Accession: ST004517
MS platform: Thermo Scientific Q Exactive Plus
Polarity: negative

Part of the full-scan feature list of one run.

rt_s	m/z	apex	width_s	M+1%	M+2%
420	591.3238	2.2e5	3	31	7
421	605.3032	3.1e5	4	33	8
421	147.0453	7.7e5	4	9	-
421	298.1299	1.4e5	3	16	-
421	119.0503	6.9e5	6	-	-
421	250.0336	1.4e5	5	9	-
421	165.0617	1.0e5	4	-	-
422	461.1856	1.5e5	4	28	-
422	353.1357	1.4e5	17	16	-
423	447.2615	1.4e5	4	32	-
423	290.1400	1.2e5	3	16	-
424	269.1510	4.4e5	4	14	-
425	261.1346	2.1e5	3	14	-
425	299.1138	1.6e5	3	16	-
425	310.9864	1.8e5	5	14	-
425	240.0753	1.6e5	9	-	-
425	355.9840	1.3e5	5	16	-
425	209.0822	1.1e5	3	-	-
425	431.0439	9.0e4	3	28	-
425	239.0563	8.8e4	3	-	-
425	537.1616	8.8e4	3	26	-
426	233.0434	7.1e5	8	10	-
426	353.1010	4.9e5	3	18	5
426	116.9286	3.5e5	27	-	-
426	264.0880	3.2e5	3	15	-
426	688.3237	1.7e5	44	40	12
426	84.0091	9.5e4	5	-	-
426	187.0378	8.8e4	4	-	-
426	89.0245	7.6e5	80	-	-
426	146.9661	4.2e5	60	-	-
426	197.0934	4.0e5	3	12	-
427	112.9857	8.2e5	24	-	-
427	622.2932	9.2e4	6	26	-
428	573.2766	8.6e4	11	29	-
429	206.0826	5.0e5	3	11	-
429	323.1617	1.8e5	5	19	-
430	478.2199	3.4e5	8	26	-
430	203.1293	1.2e5	4	11	-
430	416.1146	8.6e4	3	27	-
430	400.2093	3.7e5	3	19	2
431	462.2463	1.3e5	3	18	-
432	332.1144	9.4e4	4	15	-
432	164.0356	2.8e5	9	-	-
432	303.1355	1.7e5	5	20	-
432	361.1299	1.2e5	4	20	-
432	426.1889	1.0e5	4	-	-
433	431.2225	6.4e5	4	22	-
433	635.3500	3.9e5	4	31	7
433	273.1825	2.6e5	4	13	-
433	652.3402	1.4e5	4	32	8
433	288.1279	1.2e5	4	16	-
433	387.2326	8.3e4	3	-	-
434	317.1035	8.9e5	3	16	-
434	275.1506	1.8e5	3	15	-
435	164.0356	6.4e5	2	9	-
435	253.0722	3.2e5	4	-	-
435	649.3295	2.8e5	4	32	9
435	476.2044	1.3e5	4	25	-
435	231.1242	1.1e5	4	-	-
436	218.0860	7.1e5	4	9	4
436	468.2468	1.7e5	3	23	-
436	186.1139	5.5e5	4	10	-
437	116.9286	2.9e5	26	-	-
437	235.1092	1.4e5	3	10	-
437	112.9857	7.5e5	9	-	-
437	286.0937	2.0e5	3	12	-
437	224.0932	1.0e5	4	8	-
438	420.2146	1.3e5	3	22	-
439	427.2342	8.3e4	3	24	-
439	333.0985	3.7e5	3	17	-
439	335.1618	2.0e5	3	20	-
440	246.0753	3.0e5	9	27	-
440	171.0666	1.8e5	4	8	-
440	591.2705	1.1e5	10	-	-
440	719.3716	9.1e4	3	37	-
440	505.1406	1.8e5	3	23	-
441	603.3239	8.0e5	3	28	7
441	361.2237	3.2e5	10	19	-
442	248.0932	1.4e5	5	14	-
442	217.1084	3.4e5	3	11	-
442	323.0677	3.3e5	3	17	-
442	386.0635	1.2e5	3	20	-
443	329.1035	1.7e5	3	20	-
443	356.2195	1.2e5	3	18	-
443	392.0991	8.9e4	3	19	-
443	112.9857	7.4e5	2	-	-
443	475.2567	1.6e5	3	26	-
443	241.1198	1.3e5	3	12	-
443	476.1864	8.4e4	3	29	-
444	455.2230	1.1e5	3	25	-
444	186.1138	5.4e5	3	9	-
444	331.1403	8.6e4	3	13	-
445	341.1031	4.5e5	3	20	-
445	453.0808	9.3e4	3	22	-
445	679.3761	6.8e5	3	32	8
445	696.3664	1.3e5	3	33	-
445	617.3028	8.7e4	9	27	-
446	693.3557	3.2e5	5	30	9
446	737.3371	9.7e4	4	40	12
448	317.1511	1.8e5	3	17	-
448	467.1168	1.7e5	3	21	10
448	344.2082	1.1e5	3	-	-
449	435.1447	9.0e4	8	20	-
450	453.1534	9.1e4	3	30	-
450	112.9857	7.7e5	10	-	-
450	519.1515	1.1e5	4	30	-
452	343.0829	4.4e5	3	21	-
452	305.0938	4.2e5	3	19	-
452	261.1038	1.8e5	3	18	-
452	299.0930	1.5e5	3	14	12
452	405.1197	2.9e5	4	24	-
453	647.3502	6.6e5	3	31	8
453	245.0935	4.8e5	3	14	-
453	364.1884	1.7e5	4	20	-
453	267.0515	1.5e5	4	14	-
453	318.1828	8.4e4	4	20	-
454	306.1352	7.4e5	3	16	2
454	351.1570	9.2e4	4	-	-
454	235.1092	8.4e4	4	-	-
455	112.9857	7.6e5	6	-	-
455	209.0822	3.7e5	3	10	-
455	513.2839	1.1e5	3	34	-
455	136.0767	9.9e4	4	-	-
455	307.1669	8.7e4	3	18	-
455	193.0508	5.7e5	3	11	-
455	352.1516	2.0e5	3	17	-
455	369.1670	1.6e5	3	23	7
455	261.1612	1.6e5	3	15	-
455	386.1573	1.5e5	3	16	-
455	429.2498	9.0e4	3	23	-
456	361.1298	2.9e5	3	21	-
456	723.4024	7.9e5	3	33	9
456	740.3927	1.4e5	3	36	8
457	374.1726	2.0e5	3	18	-
457	259.1191	9.4e4	5	13	-
458	554.2182	1.4e5	3	29	-
458	737.3819	2.9e5	6	36	11
458	381.1923	1.1e5	4	23	-
458	208.0982	9.6e4	70	-	-
459	526.2412	7.7e5	3	27	5
459	487.2376	5.0e5	18	-	-
459	209.0459	2.6e5	3	10	-
460	447.2064	3.5e5	3	25	-
460	393.1825	2.6e5	4	25	-
460	409.1410	1.8e5	3	23	-
460	385.1696	9.8e4	4	28	-
460	333.1463	9.0e4	5	-	-
460	327.1025	2.6e5	4	16	-
460	240.0754	1.3e5	12	-	-
461	427.2341	3.8e5	3	24	-
461	383.1286	1.4e5	3	22	-
461	495.2103	1.1e5	3	29	-
461	444.2243	1.0e5	3	23	-
462	478.2200	1.7e5	4	26	-
462	197.0822	1.0e5	4	-	-
463	490.2774	7.6e5	3	25	4
463	297.0983	3.5e5	3	14	-
463	112.9857	7.5e5	4	-	-
463	364.1883	1.2e5	3	20	-
463	310.0725	1.2e5	4	29	-
464	691.3760	6.4e5	3	34	8
464	496.2305	9.9e4	3	26	-
464	513.2837	8.9e4	4	34	-
464	264.1245	8.5e4	9	16	-
465	375.1088	8.1e5	3	21	17
465	229.1083	1.8e5	4	12	-
465	492.2567	1.1e5	3	20	-
465	513.3073	9.8e4	3	32	-
465	542.2991	9.1e4	9	29	-
465	435.1445	3.2e5	4	20	-
465	245.1397	9.0e4	3	-	-
467	420.1781	1.2e5	4	22	-
467	767.4509	8.9e5	3	35	10
467	160.0406	3.0e5	4	-	-
467	665.2833	1.5e5	3	40	-
467	784.4419	1.5e5	3	36	-
468	406.1777	9.6e4	12	26	-
468	498.3092	9.1e4	3	26	-
468	456.1726	2.2e5	3	-	-
468	271.1556	8.4e4	5	-	-
469	781.4309	2.6e5	6	38	11
469	259.1456	2.5e5	3	17	-
469	303.1355	2.4e5	4	16	-
469	383.1287	1.3e5	2	18	-
470	311.1336	8.3e4	3	-	-
470	494.1973	2.6e5	4	27	-
470	485.1719	8.5e4	3	-	-
471	577.1358	1.5e5	4	30	-
471	319.1304	7.1e5	6	17	2
471	343.1402	2.8e5	4	18	-
472	320.0779	1.5e5	3	16	-
472	257.1663	1.3e5	3	17	-
472	287.0929	1.2e5	3	16	-
472	503.2801	9.7e4	3	25	-
472	347.1140	5.9e5	3	21	3
473	503.2325	1.8e5	3	27	-
473	367.2130	1.7e5	3	24	-
473	272.1144	1.6e5	4	14	-
474	393.1824	1.9e5	4	24	-
474	445.1907	1.7e5	3	41	-
474	289.1660	3.5e5	3	15	-
475	735.4025	5.1e5	3	34	9
475	209.0458	1.6e5	3	9	-
475	231.1241	6.7e5	3	11	-
475	447.2064	3.4e5	3	29	-
476	264.1245	1.6e5	4	-	-
476	592.2452	1.5e5	4	29	12
476	366.2036	8.6e4	4	-	-
476	387.1089	8.5e5	4	21	3
476	305.1510	4.9e5	3	18	-
476	567.3151	2.2e5	3	30	-
476	828.4692	1.1e5	3	38	-
476	245.1397	8.5e4	6	-	-
477	279.0910	3.6e5	3	10	-
477	509.2192	2.4e5	3	26	-
477	267.1354	1.7e5	3	14	-
477	572.2147	8.6e4	4	27	-
477	225.0407	8.5e4	4	-	-
478	112.9857	9.3e5	17	-	-
478	385.0932	3.9e5	3	21	-
478	283.1666	2.5e5	4	15	6
478	440.1324	1.5e5	3	22	-
479	310.1300	7.0e5	5	14	-
479	825.4582	3.2e5	4	36	11
479	116.9286	3.0e5	26	-	-
479	287.1504	8.5e4	9	17	-
479	241.1085	1.1e5	7	15	-
479	363.1819	9.8e4	4	19	-
480	413.1645	2.0e5	4	24	-
480	457.1852	4.1e5	4	21	4
480	272.1144	1.2e5	4	12	-
481	445.2825	2.5e5	3	27	-
482	307.1668	2.6e5	4	19	-
482	420.2146	1.7e5	4	18	-
482	433.2380	1.5e5	3	25	-
482	237.0624	5.9e5	4	3	8
482	300.0580	1.1e5	4	-	-
482	476.1867	9.6e4	8	-	-
483	415.1363	3.3e5	4	18	-
483	447.2062	2.1e5	3	-	-
483	197.0822	2.0e5	4	10	-
484	341.1245	4.0e5	3	15	-
484	287.1980	1.5e5	4	15	-
485	167.0715	3.9e5	4	8	-
485	779.4513	3.8e5	4	37	11
485	265.1197	5.0e5	4	13	-
486	257.1663	1.6e5	4	19	-
486	438.2062	1.1e5	4	25	-
486	872.5221	1.1e5	4	45	14
487	469.2811	1.1e5	3	27	-
487	406.1987	3.1e5	3	20	-
487	445.1908	2.2e5	3	26	-
487	354.2404	1.2e5	3	22	-
487	383.0777	8.9e4	3	21	-
488	403.1039	1.4e5	3	25	-
488	485.2220	6.9e5	3	27	-
488	869.5112	2.0e5	7	42	13
488	445.2824	1.9e5	3	22	-
489	540.2569	8.5e5	3	26	6
489	324.1329	1.4e5	14	36	-
489	440.1324	8.9e4	3	24	-
489	475.2202	6.7e5	11	27	5
489	319.1303	5.6e5	4	19	2
489	433.2382	2.2e5	3	24	-
489	275.1406	1.6e5	3	17	-
491	476.2617	3.7e5	3	22	4
491	296.0826	1.1e5	3	-	-
491	592.2452	2.0e5	3	29	-
491	436.0889	1.5e5	3	18	-
491	341.1032	1.1e5	3	18	-
491	520.2054	1.1e5	8	-	-
491	424.1916	6.8e5	3	23	4
492	237.1248	1.6e5	4	12	-
493	112.9857	8.7e5	13	-	-
494	823.4788	3.6e5	3	42	12
494	209.0797	1.8e5	3	11	-
494	370.2350	1.3e5	3	16	-
494	125.0973	9.6e4	4	-	-
495	220.0982	4.6e5	4	12	-
495	916.5508	1.2e5	3	37	10
495	112.9857	9.4e5	19	-	-
495	487.2377	2.4e5	3	27	-
495	329.1035	1.8e5	3	21	-
495	275.1406	1.5e5	3	-	-
495	444.1304	1.2e5	4	-	-
495	449.1936	1.2e5	5	23	-
495	151.0766	8.5e4	3	-	-
496	303.1354	8.7e5	5	18	2
496	259.1455	2.9e5	4	17	-
496	173.0821	2.8e5	4	7	-
496	307.1668	1.8e5	4	15	-
496	356.2196	1.4e5	3	18	-
496	277.1561	8.8e4	3	-	-
496	477.2645	3.5e5	3	21	-
496	605.2987	1.7e5	10	31	-
496	550.1185	1.4e5	3	30	-
497	461.1856	8.8e5	3	24	2
497	361.1299	5.6e5	3	20	-
497	549.2573	5.2e5	3	27	5
497	337.1775	2.8e5	3	18	-
497	913.5402	1.9e5	7	42	13
497	424.1256	1.2e5	3	-	-
497	230.0893	1.0e5	3	25	-
497	255.1243	8.5e4	4	-	-
498	317.1035	5.4e5	4	19	-
498	529.3390	2.5e5	4	33	7
498	380.0993	9.3e4	4	-	-
498	116.9286	3.1e5	32	-	-
498	135.0454	2.8e5	6	8	-
498	91.0554	1.4e5	5	-	-
498	325.9736	1.0e5	5	12	-
499	431.2115	2.2e5	3	21	-
499	332.1907	8.5e4	3	23	-
499	146.9661	4.3e5	23	-	-
499	310.0726	1.5e5	4	20	-
499	592.2454	1.2e5	3	31	-
499	345.2287	1.1e5	15	-	-
499	503.2804	8.9e4	4	29	-
500	445.1906	5.2e5	3	25	-
500	355.1041	1.8e5	4	17	-
501	385.1510	3.5e5	3	20	-
501	312.1458	2.1e5	4	17	-
502	492.1816	2.9e5	4	29	-
502	238.0779	1.1e5	19	23	-
502	283.1191	8.6e4	4	-	-
503	867.5319	2.9e5	3	41	14
503	447.2981	1.2e5	3	25	-
503	943.5705	9.0e5	3	48	16
503	960.5614	1.1e5	3	38	14
504	431.1564	1.6e5	3	26	-
504	243.1241	1.3e5	14	-	-
505	483.2181	9.1e4	3	18	-
505	241.1449	8.9e4	3	14	-
506	957.5504	1.7e5	6	46	17
506	146.9661	4.3e5	9	-	-
507	486.2538	2.0e5	3	33	-
507	416.2196	1.5e5	3	22	-
507	547.2952	9.1e4	4	28	-
507	316.1172	8.8e4	30	29	-
507	337.1774	5.4e5	3	19	-
507	304.1195	1.1e5	4	21	-
507	305.1511	1.1e5	4	16	-
507	261.1612	1.0e5	3	12	-
508	501.2647	3.8e5	3	28	-
508	223.0979	1.2e5	4	12	-
508	259.1092	8.4e4	4	18	-
509	633.2932	6.5e5	4	38	-
509	459.2253	5.2e5	4	25	4
509	387.1851	1.7e5	4	22	-
509	288.1279	1.3e5	4	17	-
510	273.1712	4.4e5	9	15	-
511	987.5985	8.0e5	3	49	16
511	415.1667	2.8e5	4	28	-
511	911.5604	2.5e5	3	43	14
511	485.2227	1.1e5	7	-	-
512	521.2081	9.6e4	8	21	-
512	635.3092	3.6e5	3	38	8
512	489.2240	1.5e5	4	21	-
512	429.1956	9.9e4	5	31	-
513	1001.5784	1.5e5	6	45	16
513	461.1860	1.4e5	4	23	-
514	487.2377	4.0e5	3	26	-
514	293.1035	3.3e5	3	14	-
514	483.2047	1.6e5	3	39	-
515	310.0725	1.8e5	3	20	-
516	146.9661	4.3e5	20	-	-
516	431.2114	2.1e5	3	23	-
517	466.2351	8.3e5	3	29	5
517	429.1772	2.9e5	3	21	6
517	399.1301	1.6e5	4	18	-
518	443.1942	3.2e5	3	24	-
518	332.1410	1.2e5	3	16	-
518	112.9857	9.3e5	8	-	-
518	1031.6264	7.3e5	3	51	17
518	305.1511	2.9e5	3	17	-
518	387.1090	2.4e5	3	22	-
518	955.5710	2.1e5	3	44	17
518	363.1930	1.2e5	4	19	-
519	343.2129	3.7e5	20	-	-
519	475.1825	2.8e5	3	23	6
519	334.1335	1.3e5	6	14	-
519	387.1851	1.2e5	7	-	-
519	466.2925	9.0e4	3	23	-
519	116.9286	3.2e5	7	-	-
520	452.1202	5.7e5	3	22	5
520	411.1065	2.9e5	4	20	-
520	779.2787	1.2e5	2	39	-
520	345.1349	1.2e5	3	-	-
520	474.1022	9.2e4	4	28	-
520	255.1143	9.1e4	3	19	-
520	486.2251	8.9e4	16	-	-
521	347.1617	2.0e5	3	20	-
521	489.2244	1.9e5	3	26	-
521	416.2195	1.5e5	3	21	-
521	1045.6061	1.4e5	6	54	21
521	605.2987	9.4e4	3	34	-
522	200.1295	7.0e5	4	12	-
522	415.1667	6.3e5	3	25	-
522	309.1247	4.1e5	3	21	-
522	478.1625	1.5e5	3	26	-
